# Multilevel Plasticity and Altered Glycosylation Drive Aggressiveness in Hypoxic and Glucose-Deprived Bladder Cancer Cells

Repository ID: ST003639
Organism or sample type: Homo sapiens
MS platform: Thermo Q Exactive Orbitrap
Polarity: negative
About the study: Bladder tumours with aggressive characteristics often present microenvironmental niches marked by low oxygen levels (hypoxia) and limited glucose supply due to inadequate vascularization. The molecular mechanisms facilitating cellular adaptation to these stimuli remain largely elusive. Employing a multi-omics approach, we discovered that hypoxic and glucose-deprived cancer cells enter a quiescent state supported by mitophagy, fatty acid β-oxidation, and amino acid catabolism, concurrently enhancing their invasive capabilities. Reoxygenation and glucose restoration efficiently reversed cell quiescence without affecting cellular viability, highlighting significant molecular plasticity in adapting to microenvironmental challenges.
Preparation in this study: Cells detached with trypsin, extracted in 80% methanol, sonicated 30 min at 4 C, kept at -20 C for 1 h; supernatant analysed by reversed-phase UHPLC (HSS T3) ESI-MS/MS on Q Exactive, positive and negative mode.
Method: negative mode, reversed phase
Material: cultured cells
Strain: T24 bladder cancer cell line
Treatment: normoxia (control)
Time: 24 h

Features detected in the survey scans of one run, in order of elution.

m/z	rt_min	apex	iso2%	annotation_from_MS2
178.978	0.11	2.3e7	-
195.968	0.13	9.7e5	-
145.941	0.17	8.8e5	-
179.981	0.17	8.5e5	-
199.887	0.24	9.1e5	-
102.948	0.24	8.6e5	-
191.946	0.28	1.4e6	-
215.869	0.30	1.1e6	-
178.978	0.33	2.3e7	-
146.938	0.33	4.8e6	1
96.959	0.33	3.4e6	-
216.877	0.33	1.6e6	-
168.887	0.33	8.2e5	-
163.928	0.33	7.3e5	-
217.866	0.33	7.2e5	-
174.956	0.35	9.2e6	-
207.919	0.48	2.0e6	-
189.931	0.48	1.3e6	-
164.927	0.48	8.3e5	-
214.880	0.50	5.3e6	-
241.899	0.50	3.5e6	-
197.890	0.50	2.7e6	-
206.973	0.50	2.0e6	-
240.911	0.50	1.8e6	-
196.885	0.50	9.7e5	-
153.899	0.50	8.6e5	-
224.909	0.57	4.0e6	-
239.904	0.63	2.2e6	-
276.915	0.63	1.2e6	-
158.978	0.66	1.5e7	14
207.931	0.66	7.9e6	-
197.852	0.66	3.1e6	-
272.960	0.66	2.9e6	26
275.907	0.66	2.3e6	13
175.968	0.66	2.2e6	13
197.902	0.66	2.1e6	-
159.979	0.66	1.7e6	-
289.950	0.66	1.6e6	-
130.983	0.66	1.5e6	-
288.938	0.66	1.4e6	13
192.959	0.66	1.4e6	-
224.921	0.66	1.4e6	-
148.949	0.66	1.2e6	-
168.836	0.66	1.1e6	-
304.909	0.66	1.0e6	12
306.940	0.66	9.7e5	-
114.988	0.66	9.1e5	-
172.830	0.66	8.3e5	-
164.935	0.66	8.2e5	-
136.872	0.66	8.2e5	-
244.965	0.66	7.5e5	-
226.966	0.70	5.1e6	-
129.975	0.70	3.3e6	-
206.973	0.70	2.9e6	-
146.965	0.70	1.9e6	-
145.098	0.70	1.1e6	-
242.944	0.72	1.1e6	-
258.917	0.72	9.2e5	-
248.961	0.74	2.8e7	-
316.949	0.74	1.8e7	-
180.973	0.74	1.2e7	-
264.935	0.74	1.2e7	-
332.923	0.74	1.1e7	-
468.898	0.74	8.3e6	-
400.910	0.74	8.2e6	-
384.937	0.74	7.7e6	-
484.872	0.74	5.8e6	-
416.885	0.74	4.6e6	-
241.092	0.74	9.6e5	-
112.985	0.76	8.2e7	-
128.959	0.76	9.8e6	-
348.897	0.76	5.4e6	-
280.909	0.76	2.8e6	-
196.947	0.76	2.4e6	-
173.104	0.76	1.5e6	-	C6H14N4O2 [M-H]-
130.957	0.76	6.9e5	-
102.956	0.78	2.4e7	-
228.065	0.78	1.7e6	-
215.033	0.81	7.8e7	33
96.969	0.81	3.2e7	-
94.924	0.81	2.0e7	-
131.045	0.81	7.3e6	-
150.886	0.81	3.2e6	-
284.776	0.81	3.2e6	-
152.883	0.81	3.1e6	-
268.802	0.81	2.4e6	-
286.773	0.81	2.2e6	-
300.750	0.81	1.9e6	-
282.779	0.81	1.8e6	-
210.842	0.81	1.6e6	-
104.034	0.81	1.6e6	-
154.062	0.81	1.5e6	-
132.867	0.81	1.5e6	-
226.817	0.81	1.3e6	-
166.860	0.81	1.2e6	-
208.845	0.81	1.1e6	-
134.864	0.81	9.0e5	-
113.035	0.81	7.7e5	-
228.814	0.81	7.0e5	-
197.808	0.83	1.3e8	48
